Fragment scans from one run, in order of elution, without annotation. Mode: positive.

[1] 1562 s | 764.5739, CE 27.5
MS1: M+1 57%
# above 50% of base peak
102.1277
# below 4%
60.0811; 88.1120

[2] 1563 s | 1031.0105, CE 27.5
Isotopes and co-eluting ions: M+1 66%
# above 50% of base peak
102.1277
# below 4%
60.0811; 77.9172; 88.1123; 337.8281; 401.7361; 516.5780; 589.4318

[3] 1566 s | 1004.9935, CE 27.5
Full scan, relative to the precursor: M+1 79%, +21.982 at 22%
# above 50% of base peak
102.1277
# below 4%
60.0809; 71.0857; 88.1120; 95.0857; 123.1163; 500.3740; 526.5453; 530.8005; 819.1211

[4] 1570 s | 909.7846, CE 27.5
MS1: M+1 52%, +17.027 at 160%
# above 50% of base peak
909.7850
# 15-50%
57.0339; 57.0702; 71.0857; 81.0698; 83.0857; 85.1012; 93.0539; 95.0854; 97.1010; 102.1276; 123.1165; 151.9675; 283.0208; 605.5545; 607.5666; 608.5649; 627.5331; 652.5193

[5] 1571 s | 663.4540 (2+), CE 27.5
# above 50% of base peak
495.2650; 551.3285
# 15-50%
341.3035; 412.7701; 607.3910
# 4-15%
57.0702; 91.8083; 342.3081; 427.7562; 439.2003; 454.8166; 469.7991; 496.8611; 497.8625; 511.8481; 512.8510; 538.9111; 620.8989; 621.9015; 663.4543
# below 4%
413.7708; 455.8158

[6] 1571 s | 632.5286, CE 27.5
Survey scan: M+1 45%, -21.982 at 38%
# above 50% of base peak
102.1277
# below 4%
60.0812; 88.1119

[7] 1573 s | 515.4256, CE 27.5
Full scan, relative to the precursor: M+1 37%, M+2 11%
# above 50% of base peak
102.1277
# 15-50%
88.1121
# 4-15%
143.0164

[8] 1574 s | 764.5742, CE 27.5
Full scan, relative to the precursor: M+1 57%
# above 50% of base peak
102.1277
# below 4%
60.0811

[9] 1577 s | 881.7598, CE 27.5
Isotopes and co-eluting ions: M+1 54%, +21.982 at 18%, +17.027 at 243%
# above 50% of base peak
71.0855; 81.0698; 83.0856; 95.0853; 102.1275; 121.1018; 123.1169; 262.2528; 264.2697; 379.3694; 579.5269; 580.5414; 599.4994; 607.5604; 625.5154; 876.8820
# 15-50%
57.0704; 88.1119; 97.1008

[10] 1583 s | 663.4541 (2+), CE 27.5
# above 50% of base peak
495.2652; 551.3277
# 15-50%
412.7686; 439.2041; 607.3899
# 4-15%
57.0703; 91.8097; 341.3033; 384.7751; 413.7709; 427.7570; 454.8161; 455.8170; 469.8006; 496.8643; 497.8640; 511.8490; 538.9078; 539.9088; 620.8991; 663.4532
# below 4%
400.7684

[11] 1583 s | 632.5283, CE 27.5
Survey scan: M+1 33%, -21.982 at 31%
# above 50% of base peak
102.1277
# below 4%
60.0811; 88.1119

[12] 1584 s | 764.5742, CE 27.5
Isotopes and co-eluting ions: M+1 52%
# above 50% of base peak
102.1277
# below 4%
60.0811

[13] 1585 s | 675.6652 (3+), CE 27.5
# above 50% of base peak
57.0702; 69.0701; 71.0857; 85.1009; 97.1012; 675.6608
# 15-50%
57.0339; 83.0856; 91.8083; 99.1173; 111.1165; 382.7814; 424.8251; 509.9178; 551.9633; 1197.6738
# 4-15%
95.0855; 425.8254; 524.9067; 550.9549; 910.9378; 1332.7928

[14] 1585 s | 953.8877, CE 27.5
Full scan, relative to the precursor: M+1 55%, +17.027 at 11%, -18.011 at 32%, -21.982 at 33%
# above 50% of base peak
953.8875
# 15-50%
83.0855; 787.0650
# 4-15%
57.0702; 69.0696; 94.8591; 125.1021; 305.9895; 355.9579

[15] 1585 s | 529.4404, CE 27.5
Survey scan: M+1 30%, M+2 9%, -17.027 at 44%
# above 50% of base peak
102.1277
# 4-15%
88.1120
# below 4%
285.9151; 485.2737

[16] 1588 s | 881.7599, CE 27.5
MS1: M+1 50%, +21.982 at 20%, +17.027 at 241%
# above 50% of base peak
881.7501
# 15-50%
57.0702; 71.0857; 85.1011; 88.1119; 95.0854; 95.1190; 97.1009; 109.1012; 308.3321; 438.7755; 474.7837; 577.5217; 599.4973; 603.5349; 606.0089

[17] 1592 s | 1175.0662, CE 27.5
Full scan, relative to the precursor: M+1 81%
# above 50% of base peak
57.0703; 67.0545; 69.0702; 71.0854; 81.0699; 95.0853; 107.0851; 109.1013; 460.4828; 517.3762; 581.9139; 651.5335; 1010.2878
# 15-50%
51.0391; 60.0563; 161.1324; 209.9081

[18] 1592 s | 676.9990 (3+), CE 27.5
# above 50% of base peak
384.7735; 426.8231; 468.8685; 510.9148; 552.9662
# 15-50%
57.0702; 71.0858; 85.1012; 88.1122; 102.1277; 399.7621; 441.8075; 483.8578; 525.9066
# 4-15%
74.4383; 77.8504; 91.8094; 104.4529; 121.9380; 141.2799; 640.3470; 727.7894

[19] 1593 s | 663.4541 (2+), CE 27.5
# above 50% of base peak
495.2652; 551.3278
# 15-50%
412.7689; 607.3918
# 4-15%
91.8088; 341.3038; 427.7550; 439.2025; 454.8182; 455.8168; 469.8039; 496.8656; 511.8501; 538.9099; 539.9113; 620.9045
# below 4%
55.0291; 57.0702; 342.3097; 400.7692; 621.9013; 663.4542

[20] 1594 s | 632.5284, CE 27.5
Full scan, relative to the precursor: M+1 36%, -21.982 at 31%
# above 50% of base peak
102.1277
# below 4%
60.0810; 88.1120

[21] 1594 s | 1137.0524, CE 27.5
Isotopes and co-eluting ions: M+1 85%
# above 50% of base peak
67.0545; 81.0699; 95.0853; 97.1012; 109.1013; 123.1159; 599.5043; 839.7839; 897.0377
# 15-50%
57.0700; 83.0855; 102.1276; 121.1004; 263.2366; 271.2911; 359.1680; 375.9063; 653.5815; 817.7905

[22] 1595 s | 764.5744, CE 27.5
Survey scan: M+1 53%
# above 50% of base peak
102.1277
# below 4%
60.0811; 88.1121

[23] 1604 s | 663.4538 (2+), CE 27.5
# above 50% of base peak
495.2650; 551.3279
# 15-50%
412.7692; 538.9116; 607.3918
# 4-15%
55.0290; 341.3043; 342.3080; 427.7564; 439.2006; 454.8179; 455.8159; 469.8009; 496.8664; 511.8499; 539.9090; 620.9012
# below 4%
399.7633; 445.7648; 470.8047; 525.9018; 663.4529

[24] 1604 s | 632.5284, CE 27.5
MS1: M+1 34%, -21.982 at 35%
# above 50% of base peak
102.1277
# below 4%
60.0810; 88.1119

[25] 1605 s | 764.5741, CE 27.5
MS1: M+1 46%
# above 50% of base peak
102.1277
# below 4%
60.0811; 88.1121

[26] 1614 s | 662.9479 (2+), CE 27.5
# above 50% of base peak
495.2648; 551.3281
# 15-50%
341.3048; 412.7688; 439.2026; 454.8164; 496.8648; 511.8515; 538.9101; 607.3893; 620.8994
# 4-15%
57.0702; 136.0618; 269.2261; 287.2372; 342.3085; 384.7751; 399.7621; 427.7565; 469.8042; 627.5363
# below 4%
441.8097

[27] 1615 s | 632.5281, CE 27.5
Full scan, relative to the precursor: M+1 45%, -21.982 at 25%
# above 50% of base peak
102.1277
# below 4%
60.0811; 88.1121

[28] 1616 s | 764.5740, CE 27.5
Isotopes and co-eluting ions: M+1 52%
# above 50% of base peak
102.1277
# below 4%
60.0810; 88.1120; 623.5021

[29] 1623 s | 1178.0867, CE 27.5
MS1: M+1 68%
# above 50% of base peak
52.0409; 81.0698; 95.0855; 97.1012; 109.1016; 248.0024; 359.1796; 372.2476; 373.6969; 417.9325; 437.2881; 561.2326; 826.1437; 961.1769; 1122.2959

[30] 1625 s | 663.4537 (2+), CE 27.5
# above 50% of base peak
495.2650; 551.3277
# 15-50%
607.3900
# 4-15%
341.3048; 342.3089; 384.7745; 400.7694; 412.7699; 413.7688; 427.7595; 439.2048; 454.8149; 455.8166; 469.8047; 496.8607; 497.8663; 511.8494; 512.8504; 538.9108; 539.9126; 620.8995
# below 4%
102.1278

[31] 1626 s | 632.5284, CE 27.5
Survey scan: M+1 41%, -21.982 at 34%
# above 50% of base peak
102.1277
# below 4%
60.0810; 88.1120

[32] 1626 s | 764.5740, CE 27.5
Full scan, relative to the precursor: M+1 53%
# above 50% of base peak
102.1277
# below 4%
60.0811; 88.1120

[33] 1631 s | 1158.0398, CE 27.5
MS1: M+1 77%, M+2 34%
# above 50% of base peak
66.9646; 81.0697; 97.9658; 135.8217; 153.8158; 266.8833; 677.8601; 1130.9286

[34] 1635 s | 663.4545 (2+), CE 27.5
# above 50% of base peak
495.2654; 551.3278
# 15-50%
412.7679; 454.8157; 496.8617; 538.9135; 607.3902
# 4-15%
57.0702; 341.3047; 384.7748; 400.7667; 439.2022; 469.8065; 497.8592; 511.8501; 512.8519; 525.9022; 620.8986
# below 4%
342.3073; 413.7708; 427.7559; 455.8215

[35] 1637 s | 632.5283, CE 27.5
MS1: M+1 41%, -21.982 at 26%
# above 50% of base peak
102.1277
# below 4%
60.0810; 88.1121

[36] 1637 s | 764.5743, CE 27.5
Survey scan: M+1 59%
# above 50% of base peak
102.1277
# below 4%
60.0811; 88.1118

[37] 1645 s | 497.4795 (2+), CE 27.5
# above 50% of base peak
140.1432
# 15-50%
58.0655; 441.4167; 497.4780
# 4-15%
57.0701; 141.1468; 441.9168; 742.6900; 854.8167; 855.8198
# below 4%
55.2749; 84.0807; 89.0597; 129.1383; 133.0858; 423.4292; 440.9196; 512.5707; 603.5536; 715.6769; 743.6937

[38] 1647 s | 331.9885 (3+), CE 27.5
# above 50% of base peak
58.0655; 140.1432
# 15-50%
427.9108; 428.4122
# 4-15%
57.0703; 141.1466; 331.9881; 371.8486; 372.3511; 603.5531; 715.6778
# below 4%
59.0688; 84.0807; 428.9154; 440.9191; 441.4183; 464.4184; 604.5568; 629.5696; 716.6840; 741.6934; 742.6928

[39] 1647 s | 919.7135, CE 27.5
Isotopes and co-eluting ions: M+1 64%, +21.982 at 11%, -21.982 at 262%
# above 50% of base peak
54.9822; 82.9121; 89.0595; 89.1268; 90.9766; 97.9118; 133.0862; 184.0729; 298.8708; 326.2840

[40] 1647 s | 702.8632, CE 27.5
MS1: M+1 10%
# above 50% of base peak
226.9512
# 15-50%
158.9638
# 4-15%
90.9768; 184.0734; 362.9271
# below 4%
89.0598; 133.0856; 162.9089; 226.9281; 226.9744; 294.9378; 476.3851

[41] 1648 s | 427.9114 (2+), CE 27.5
# above 50% of base peak
58.0654; 140.1431
# 15-50%
91.8131; 102.1275; 427.9096
# 4-15%
57.6246; 61.4230; 72.2947; 76.9201; 89.1843; 91.8082; 260.4130; 600.5859; 603.5491; 741.6838

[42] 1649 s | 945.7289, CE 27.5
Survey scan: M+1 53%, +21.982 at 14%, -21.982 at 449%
# above 50% of base peak
59.0608; 88.1122; 452.8579; 893.7498
# 15-50%
184.0735; 323.3272

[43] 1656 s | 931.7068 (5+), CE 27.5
# above 50% of base peak
72.0809; 86.0964; 631.5634; 632.5663
# 15-50%
84.4662; 91.8092; 120.0809; 129.1022; 239.5709; 529.4883; 574.9785; 603.5263; 604.5341; 821.4679; 1067.0627; 1371.8022; 2104.7451
# 4-15%
116.7749; 121.0511; 133.8190; 157.8928; 219.8859

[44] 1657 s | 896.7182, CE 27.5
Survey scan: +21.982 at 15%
# above 50% of base peak
95.0854; 135.1167; 184.0737; 599.4991
# 15-50%
67.0543; 81.0698; 96.9123; 109.1012; 123.1174; 139.8868

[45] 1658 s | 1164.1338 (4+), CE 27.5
# above 50% of base peak
55.6421; 63.9926; 90.1357; 97.1278; 114.1161; 128.5844; 158.6851; 395.7710; 2929.3059; 3299.0078; 4620.0083
# 15-50%
55.7662; 60.7347; 65.0848; 97.8777

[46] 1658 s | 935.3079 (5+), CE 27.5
# above 50% of base peak
61.1761; 72.0809; 79.4840; 86.0963; 167.6085; 167.9112; 267.6891; 384.1550; 680.2778; 3488.7483; 3668.9265; 4652.6128
# 15-50%
54.1444; 54.7992; 56.8485; 58.5125; 61.5802; 91.8121; 92.8025; 95.1797; 110.6573

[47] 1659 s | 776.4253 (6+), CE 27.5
# above 50% of base peak
385.2737
# 15-50%
72.0808; 86.0965; 91.8089; 184.0730; 392.2910
# 4-15%
53.3861; 110.2613; 113.0474; 177.0322; 190.6179; 270.6728; 295.0325; 632.5855; 761.4592; 1698.2880; 2198.8000; 4396.0317; 4437.8774

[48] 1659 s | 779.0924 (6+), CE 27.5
# above 50% of base peak
72.0808; 86.0963; 184.0727; 266.6719; 666.6888; 697.4545; 748.4006; 1045.7902; 2782.4973; 3992.8718
# 15-50%
53.9347; 71.3801; 79.1162; 119.0035; 243.0230; 988.5105

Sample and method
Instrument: Thermo Q Exactive Orbitrap
Sample: method: positive mode; run type: pooled QC; material: Heart; genotype: WT; sample source: Heart
Dataset: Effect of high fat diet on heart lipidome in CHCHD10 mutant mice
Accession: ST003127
